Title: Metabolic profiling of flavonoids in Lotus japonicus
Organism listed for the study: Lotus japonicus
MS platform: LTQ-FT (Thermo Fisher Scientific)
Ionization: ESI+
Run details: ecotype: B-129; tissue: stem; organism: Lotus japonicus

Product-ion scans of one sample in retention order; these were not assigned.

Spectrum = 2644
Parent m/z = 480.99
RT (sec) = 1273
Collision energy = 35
Product m/z & Relative intensity \\
438.02 & 210 \\
438.99 & 113 \\
439.97 & 999 \\
441.06 & 160 \\
457.50 & 151 \\
//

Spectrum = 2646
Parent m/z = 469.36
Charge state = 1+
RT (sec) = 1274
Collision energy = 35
Product m/z & Relative intensity \\
235.21 & 730 \\
296.98 & 256 \\
300.03 & 241 \\
301.12 & 235 \\
302.90 & 486 \\
303.68 & 351 \\
349.21 & 620 \\
354.32 & 228 \\
363.14 & 332 \\
385.13 & 266 \\
386.09 & 626 \\
387.05 & 999 \\
388.00 & 229 \\
403.43 & 253 \\
409.12 & 335 \\
423.32 & 401 \\
424.26 & 634 \\
425.13 & 339 \\
426.07 & 378 \\
426.82 & 919 \\
427.85 & 697 \\
428.92 & 241 \\
432.39 & 511 \\
447.82 & 238 \\
450.16 & 954 \\
451.06 & 353 \\
452.13 & 554 \\
456.74 & 267 \\
//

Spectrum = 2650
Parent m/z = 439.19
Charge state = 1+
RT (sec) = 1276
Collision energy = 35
Product m/z & Relative intensity \\
260.09 & 278 \\
356.88 & 91 \\
392.07 & 42 \\
392.96 & 999 \\
394.01 & 98 \\
420.41 & 47 \\
421.38 & 295 \\
421.99 & 290 \\
//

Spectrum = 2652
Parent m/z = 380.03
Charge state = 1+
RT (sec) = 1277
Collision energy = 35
Product m/z & Relative intensity \\
309.95 & 149 \\
310.95 & 405 \\
311.92 & 999 \\
312.92 & 126 \\
//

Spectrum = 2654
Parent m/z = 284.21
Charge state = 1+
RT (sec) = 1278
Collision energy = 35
Product m/z & Relative intensity \\
239.14 & 999 \\
240.17 & 87 \\
//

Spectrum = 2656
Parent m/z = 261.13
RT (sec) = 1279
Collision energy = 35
Product m/z & Relative intensity \\
98.03 & 999 \\
99.07 & 51 \\
140.20 & 103 \\
242.12 & 226 \\
243.10 & 71 \\
261.20 & 185 \\
//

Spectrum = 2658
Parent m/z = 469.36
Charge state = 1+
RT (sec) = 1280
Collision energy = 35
Product m/z & Relative intensity \\
235.31 & 999 \\
297.24 & 165 \\
298.98 & 169 \\
300.22 & 172 \\
302.54 & 243 \\
303.34 & 373 \\
306.17 & 291 \\
307.14 & 327 \\
313.49 & 162 \\
323.25 & 214 \\
329.16 & 169 \\
349.23 & 173 \\
384.46 & 204 \\
385.39 & 441 \\
386.18 & 656 \\
387.11 & 771 \\
388.08 & 371 \\
422.10 & 271 \\
423.03 & 457 \\
424.21 & 260 \\
425.04 & 169 \\
426.38 & 832 \\
427.04 & 697 \\
427.84 & 530 \\
429.00 & 241 \\
450.11 & 729 \\
451.13 & 403 \\
452.09 & 361 \\
//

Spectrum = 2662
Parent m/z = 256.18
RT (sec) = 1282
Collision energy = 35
Product m/z & Relative intensity \\
239.15 & 999 \\
//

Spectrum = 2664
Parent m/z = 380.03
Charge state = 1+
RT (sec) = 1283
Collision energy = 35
Product m/z & Relative intensity \\
309.96 & 204 \\
310.97 & 405 \\
311.95 & 999 \\
312.97 & 121 \\
//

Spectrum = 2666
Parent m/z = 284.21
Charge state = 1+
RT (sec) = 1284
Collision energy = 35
Product m/z & Relative intensity \\
239.15 & 999 \\
240.26 & 78 \\
//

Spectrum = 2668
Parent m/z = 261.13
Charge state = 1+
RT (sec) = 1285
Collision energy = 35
Product m/z & Relative intensity \\
98.02 & 999 \\
99.04 & 102 \\
140.09 & 49 \\
215.23 & 43 \\
219.14 & 44 \\
230.68 & 69 \\
242.14 & 270 \\
243.15 & 521 \\
244.26 & 65 \\
261.17 & 770 \\
//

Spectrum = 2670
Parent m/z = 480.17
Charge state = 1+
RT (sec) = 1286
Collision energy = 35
Product m/z & Relative intensity \\
169.06 & 127 \\
247.08 & 66 \\
258.98 & 72 \\
264.96 & 44 \\
282.95 & 95 \\
294.90 & 127 \\
300.67 & 255 \\
312.01 & 74 \\
330.78 & 227 \\
437.98 & 759 \\
439.18 & 216 \\
440.02 & 999 \\
455.67 & 102 \\
457.56 & 131 \\
462.63 & 57 \\
//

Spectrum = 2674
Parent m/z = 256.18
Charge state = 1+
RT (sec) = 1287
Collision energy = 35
Product m/z & Relative intensity \\
239.12 & 999 \\
//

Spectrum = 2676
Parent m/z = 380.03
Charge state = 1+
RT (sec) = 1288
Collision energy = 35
Product m/z & Relative intensity \\
309.97 & 210 \\
310.95 & 430 \\
311.93 & 999 \\
312.99 & 116 \\
//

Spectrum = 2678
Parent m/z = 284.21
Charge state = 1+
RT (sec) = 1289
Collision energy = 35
Product m/z & Relative intensity \\
239.11 & 999 \\
240.15 & 90 \\
//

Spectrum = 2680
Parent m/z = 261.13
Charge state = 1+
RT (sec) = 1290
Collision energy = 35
Product m/z & Relative intensity \\
98.10 & 458 \\
99.32 & 28 \\
122.25 & 77 \\
126.25 & 26 \\
141.79 & 42 \\
162.08 & 29 \\
182.18 & 50 \\
204.80 & 37 \\
217.23 & 44 \\
220.09 & 38 \\
242.15 & 254 \\
243.14 & 548 \\
243.99 & 50 \\
261.13 & 999 \\
//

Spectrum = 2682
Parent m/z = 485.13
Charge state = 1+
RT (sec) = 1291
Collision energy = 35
Product m/z & Relative intensity \\
317.14 & 999 \\
318.25 & 104 \\
353.08 & 217 \\
442.95 & 229 \\
443.91 & 380 \\
444.92 & 68 \\
461.55 & 41 \\
//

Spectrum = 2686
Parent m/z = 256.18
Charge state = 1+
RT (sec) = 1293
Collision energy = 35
Product m/z & Relative intensity \\
239.12 & 999 \\
//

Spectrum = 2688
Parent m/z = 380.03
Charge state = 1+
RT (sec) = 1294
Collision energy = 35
Product m/z & Relative intensity \\
309.97 & 229 \\
310.99 & 448 \\
312.00 & 999 \\
312.96 & 114 \\
//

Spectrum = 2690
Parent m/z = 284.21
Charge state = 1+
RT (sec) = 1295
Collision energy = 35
Product m/z & Relative intensity \\
239.12 & 999 \\
240.11 & 80 \\
//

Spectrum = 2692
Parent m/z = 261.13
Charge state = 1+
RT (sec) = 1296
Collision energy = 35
Product m/z & Relative intensity \\
98.11 & 476 \\
99.07 & 42 \\
140.11 & 70 \\
162.78 & 19 \\
204.30 & 21 \\
212.12 & 20 \\
215.01 & 32 \\
217.12 & 40 \\
219.02 & 33 \\
220.14 & 52 \\
221.33 & 22 \\
242.14 & 212 \\
243.14 & 189 \\
244.18 & 27 \\
261.22 & 999 \\
//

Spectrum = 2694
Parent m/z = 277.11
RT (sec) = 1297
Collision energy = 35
Product m/z & Relative intensity \\
98.15 & 752 \\
175.15 & 61 \\
231.28 & 46 \\
233.18 & 45 \\
234.93 & 279 \\
236.13 & 228 \\
236.99 & 999 \\
254.94 & 42 \\
255.98 & 75 \\
258.04 & 99 \\
259.14 & 128 \\
260.09 & 671 \\
261.07 & 52 \\
267.86 & 52 \\
//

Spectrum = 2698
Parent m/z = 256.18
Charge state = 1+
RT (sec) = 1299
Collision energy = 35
Product m/z & Relative intensity \\
239.13 & 999 \\
//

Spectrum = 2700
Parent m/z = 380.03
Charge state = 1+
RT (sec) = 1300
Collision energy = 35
Product m/z & Relative intensity \\
310.00 & 260 \\
311.09 & 574 \\
312.00 & 999 \\
312.97 & 135 \\
//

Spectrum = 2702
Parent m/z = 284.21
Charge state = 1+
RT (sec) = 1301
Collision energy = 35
Product m/z & Relative intensity \\
239.18 & 999 \\
240.16 & 87 \\
//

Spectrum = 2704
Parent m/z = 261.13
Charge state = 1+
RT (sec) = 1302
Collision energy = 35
Product m/z & Relative intensity \\
98.06 & 496 \\
99.14 & 25 \\
140.12 & 63 \\
144.26 & 25 \\
161.03 & 29 \\
214.07 & 20 \\
217.01 & 48 \\
218.96 & 96 \\
219.97 & 41 \\
224.23 & 23 \\
239.77 & 32 \\
242.13 & 228 \\
243.26 & 146 \\
244.15 & 21 \\
261.21 & 999 \\
//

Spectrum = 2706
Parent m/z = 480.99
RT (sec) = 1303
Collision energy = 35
Product m/z & Relative intensity \\
437.94 & 147 \\
438.98 & 120 \\
439.99 & 999 \\
440.97 & 169 \\
456.75 & 59 \\
457.64 & 122 \\
//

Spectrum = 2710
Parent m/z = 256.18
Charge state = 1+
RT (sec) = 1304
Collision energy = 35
Product m/z & Relative intensity \\
239.14 & 999 \\
//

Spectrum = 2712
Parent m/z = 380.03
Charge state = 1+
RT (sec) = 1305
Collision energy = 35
Product m/z & Relative intensity \\
309.98 & 187 \\
310.95 & 433 \\
311.94 & 999 \\
312.98 & 135 \\
//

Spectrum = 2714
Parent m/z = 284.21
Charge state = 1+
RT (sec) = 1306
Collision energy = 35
Product m/z & Relative intensity \\
239.18 & 999 \\
240.16 & 80 \\
//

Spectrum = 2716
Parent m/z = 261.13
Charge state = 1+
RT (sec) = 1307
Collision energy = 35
Product m/z & Relative intensity \\
98.10 & 424 \\
99.07 & 17 \\
122.43 & 22 \\
140.09 & 41 \\
188.74 & 18 \\
202.12 & 33 \\
204.15 & 19 \\
204.84 & 20 \\
215.13 & 21 \\
217.22 & 24 \\
220.15 & 34 \\
225.05 & 66 \\
225.79 & 28 \\
234.02 & 25 \\
241.09 & 21 \\
242.12 & 128 \\
243.12 & 127 \\
245.13 & 25 \\
250.56 & 20 \\
252.04 & 86 \\
261.17 & 999 \\
//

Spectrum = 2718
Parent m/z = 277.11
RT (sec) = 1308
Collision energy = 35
Product m/z & Relative intensity \\
98.05 & 656 \\
175.09 & 61 \\
218.07 & 46 \\
221.20 & 56 \\
231.22 & 47 \\
233.14 & 108 \\
235.05 & 172 \\
236.09 & 165 \\
237.02 & 999 \\
238.92 & 68 \\
254.95 & 131 \\
255.98 & 74 \\
257.82 & 100 \\
259.06 & 151 \\
260.06 & 858 \\
261.11 & 67 \\
267.12 & 49 \\
//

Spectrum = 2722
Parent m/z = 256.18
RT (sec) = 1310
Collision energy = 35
Product m/z & Relative intensity \\
219.28 & 87 \\
239.10 & 999 \\
//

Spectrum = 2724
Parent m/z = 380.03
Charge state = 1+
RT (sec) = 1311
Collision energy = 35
Product m/z & Relative intensity \\
309.99 & 130 \\
311.11 & 524 \\
311.98 & 999 \\
313.06 & 111 \\
//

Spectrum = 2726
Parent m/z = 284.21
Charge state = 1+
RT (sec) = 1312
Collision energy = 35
Product m/z & Relative intensity \\
239.13 & 999 \\
240.06 & 99 \\
//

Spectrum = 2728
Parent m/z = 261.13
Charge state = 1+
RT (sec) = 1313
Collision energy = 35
Product m/z & Relative intensity \\
98.01 & 932 \\
99.05 & 52 \\
139.96 & 86 \\
152.71 & 44 \\
204.33 & 72 \\
215.30 & 38 \\
217.18 & 42 \\
218.39 & 37 \\
219.13 & 44 \\
225.20 & 372 \\
234.46 & 75 \\
242.14 & 276 \\
243.02 & 115 \\
243.98 & 54 \\
261.22 & 999 \\
//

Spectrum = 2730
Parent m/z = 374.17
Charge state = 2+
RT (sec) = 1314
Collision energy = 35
Product m/z & Relative intensity \\
256.19 & 999 \\
//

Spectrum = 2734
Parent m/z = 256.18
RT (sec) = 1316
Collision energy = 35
Product m/z & Relative intensity \\
198.08 & 45 \\
219.15 & 133 \\
239.13 & 999 \\
//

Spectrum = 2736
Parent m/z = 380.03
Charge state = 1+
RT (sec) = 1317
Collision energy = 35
Product m/z & Relative intensity \\
310.02 & 194 \\
310.96 & 404 \\
311.95 & 999 \\
312.91 & 126 \\
//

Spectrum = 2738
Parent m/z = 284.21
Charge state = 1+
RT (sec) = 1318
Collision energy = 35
Product m/z & Relative intensity \\
239.17 & 999 \\
240.19 & 81 \\
//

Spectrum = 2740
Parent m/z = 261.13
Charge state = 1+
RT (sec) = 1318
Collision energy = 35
Product m/z & Relative intensity \\
97.20 & 33 \\
98.09 & 514 \\
121.98 & 46 \\
140.13 & 63 \\
143.90 & 30 \\
174.75 & 29 \\
185.72 & 23 \\
197.20 & 35 \\
204.08 & 35 \\
214.98 & 41 \\
216.16 & 30 \\
218.96 & 23 \\
219.92 & 33 \\
224.15 & 30 \\
225.26 & 119 \\
241.03 & 37 \\
242.13 & 196 \\
243.12 & 124 \\
261.16 & 999 \\
//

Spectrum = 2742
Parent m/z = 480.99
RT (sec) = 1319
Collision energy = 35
Product m/z & Relative intensity \\
438.02 & 118 \\
439.18 & 191 \\
440.01 & 999 \\
441.06 & 177 \\
457.40 & 177 \\
//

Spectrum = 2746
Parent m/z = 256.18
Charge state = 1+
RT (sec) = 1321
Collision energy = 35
Product m/z & Relative intensity \\
239.15 & 999 \\
//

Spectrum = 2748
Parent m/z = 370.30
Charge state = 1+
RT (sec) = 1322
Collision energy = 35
Product m/z & Relative intensity \\
122.12 & 999 \\
123.18 & 78 \\
249.01 & 423 \\
//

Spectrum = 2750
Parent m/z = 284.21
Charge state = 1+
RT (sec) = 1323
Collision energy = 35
Product m/z & Relative intensity \\
239.10 & 999 \\
240.07 & 82 \\
//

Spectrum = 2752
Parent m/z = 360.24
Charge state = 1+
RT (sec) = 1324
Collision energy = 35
Product m/z & Relative intensity \\
122.11 & 84 \\
239.15 & 999 \\
240.16 & 86 \\
//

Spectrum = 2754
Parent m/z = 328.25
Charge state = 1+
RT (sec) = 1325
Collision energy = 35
Product m/z & Relative intensity \\
105.06 & 361 \\
122.07 & 999 \\
123.02 & 90 \\
//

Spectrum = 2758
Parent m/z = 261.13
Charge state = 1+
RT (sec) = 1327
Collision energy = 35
Product m/z & Relative intensity \\
98.02 & 592 \\
99.04 & 78 \\
122.10 & 55 \\
134.08 & 54 \\
140.20 & 59 \\
144.16 & 26 \\
148.45 & 33 \\
161.02 & 49 \\
202.89 & 54 \\
204.29 & 82 \\
211.18 & 34 \\
214.36 & 30 \\
216.12 & 55 \\
218.24 & 66 \\
219.30 & 160 \\
220.07 & 312 \\
221.11 & 58 \\
225.11 & 124 \\
233.79 & 60 \\
240.11 & 154 \\
241.28 & 67 \\
242.17 & 119 \\
243.16 & 271 \\
244.11 & 74 \\
247.66 & 27 \\
253.97 & 32 \\
257.43 & 30 \\
261.26 & 999 \\
//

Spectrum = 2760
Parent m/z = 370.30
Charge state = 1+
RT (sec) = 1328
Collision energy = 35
Product m/z & Relative intensity \\
122.04 & 999 \\
123.05 & 56 \\
249.05 & 333 \\
//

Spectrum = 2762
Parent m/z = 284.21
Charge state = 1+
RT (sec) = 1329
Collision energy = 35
Product m/z & Relative intensity \\
122.10 & 126 \\
239.11 & 999 \\
240.15 & 96 \\
//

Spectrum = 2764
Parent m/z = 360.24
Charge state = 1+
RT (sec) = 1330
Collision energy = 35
Product m/z & Relative intensity \\
122.06 & 95 \\
239.14 & 999 \\
240.09 & 106 \\
//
